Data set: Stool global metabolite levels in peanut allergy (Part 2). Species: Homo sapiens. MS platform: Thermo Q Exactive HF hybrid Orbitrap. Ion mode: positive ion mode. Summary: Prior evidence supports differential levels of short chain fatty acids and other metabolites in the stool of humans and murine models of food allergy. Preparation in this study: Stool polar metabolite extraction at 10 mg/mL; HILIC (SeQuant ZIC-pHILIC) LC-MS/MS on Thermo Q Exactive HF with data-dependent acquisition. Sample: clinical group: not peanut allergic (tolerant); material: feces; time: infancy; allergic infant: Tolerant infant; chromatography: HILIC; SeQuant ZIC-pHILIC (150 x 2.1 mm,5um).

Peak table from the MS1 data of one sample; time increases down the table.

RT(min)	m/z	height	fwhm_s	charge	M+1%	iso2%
4.37	218.1587	1.6e5	39	-	-	-
4.37	143.0707	1.5e5	15	-	-	-
4.37	152.1286	1.3e5	11	-	-	-
4.37	201.0742	1.1e5	5	-	-	-
4.37	141.0379	1.0e5	5	-	-	-
4.39	204.1236	8.7e5	29	-	-	-
4.39	142.0867	4.5e5	15	-	-	-
4.39	151.0971	3.8e5	7	-	-	-
4.39	217.1177	1.3e5	11	-	-	-
4.42	116.0534	4.3e5	30	-	-	-
4.42	72.0816	2.6e5	8	-	-	-
4.42	118.0634	2.1e5	21	-	-	-
4.42	133.0978	1.5e5	17	-	-	-
4.42	607.3159	1.3e5	23	-	-	-
4.42	86.0461	1.1e5	14	-	-	-
4.44	87.0641	5.2e5	16	-	-	-
4.44	174.1324	2.2e5	9	-	-	-
4.44	188.0923	1.3e5	39	-	-	-
4.44	204.0872	1.2e5	14	-	-	-
4.44	188.1397	1.1e5	19	-	-	-
4.44	161.0814	1.1e5	10	-	-	-
4.44	106.0328	1.0e5	13	-	-	-
4.46	210.1132	3.3e5	16	-	-	-
4.46	127.0873	1.6e5	7	-	-	-
4.46	111.0559	1.3e5	14	-	-	-
4.46	90.0921	1.2e5	24	-	-	-
4.46	424.3042	1.2e5	12	-	-	-
4.49	201.1602	6.2e5	34	-	-	-
4.49	200.0913	2.4e5	16	-	-	-
4.49	214.0520	1.5e5	23	-	-	-
4.51	134.0816	8.3e5	16	-	-	-
4.51	130.0868	7.8e5	17	-	-	-
4.51	152.0712	2.0e5	34	-	-	-
4.51	211.1191	1.9e5	13	-	-	-
4.51	224.0403	1.1e5	13	-	-	-
4.51	216.1425	1.1e5	27	-	-	-
4.51	213.1236	1.1e5	13	-	-	-
4.53	116.0711	3.0e5	46	-	-	-
4.53	72.0816	3.0e5	7	-	-	-
4.53	204.0696	1.6e5	14	-	-	-
